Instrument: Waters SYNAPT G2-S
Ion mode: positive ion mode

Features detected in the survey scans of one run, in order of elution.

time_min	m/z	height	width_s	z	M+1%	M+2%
4.57	136.039	8.7e2	12	-	-	-
4.57	487.506	5.1e2	19	-	-	-
4.60	133.076	1.5e3	21	-	-	-
4.60	212.103	1.5e3	10	-	-	-
4.60	319.200	1.1e3	5	-	-	-
4.60	262.165	7.6e2	6	-	-	-
4.60	187.123	7.3e2	5	-	-	-
4.60	275.102	7.0e2	7	-	-	-
4.60	138.309	4.8e2	6	-	-	-
4.62	160.037	2.0e3	10	-	-	-
4.62	116.047	1.4e3	9	-	-	-
4.62	149.021	1.3e3	12	-	-	-
4.62	133.032	8.3e2	10	-	-	-
4.62	204.123	8.2e2	4	-	-	-
4.62	241.155	8.1e2	10	-	-	-
4.62	141.065	7.1e2	7	-	-	-
4.62	378.058	4.9e2	8	-	-	-
4.62	227.139	4.8e2	12	-	-	-
4.64	209.128	2.4e3	4	-	-	-
4.64	363.009	2.4e3	4	-	-	-
4.64	238.093	1.2e3	4	-	-	-
4.64	226.143	7.1e2	14	-	-	-
4.64	181.061	5.3e2	4	-	-	-
4.64	427.135	5.3e2	5	-	-	-
4.65	164.995	1.3e3	6	-	-	-
4.65	541.950	8.6e2	3	-	-	-
4.65	779.147	5.3e2	5	1	79	-
4.67	198.052	2.5e3	8	1	12	-
4.67	444.162	1.6e3	12	1	30	-
4.67	178.873	7.7e2	7	-	-	-
4.67	758.806	7.4e2	4	-	-	-
4.67	483.135	6.1e2	13	-	-	-
4.67	212.069	6.1e2	9	-	-	-
4.67	212.956	5.9e2	5	-	-	-
4.69	617.875	2.3e3	6	1	18	46
4.69	203.931	2.0e3	8	-	-	-
4.69	399.885	1.7e3	10	-	-	-
4.69	421.923	1.6e3	5	1	20	37
4.69	323.947	1.4e3	5	-	-	-
4.69	756.810	1.3e3	5	-	-	-
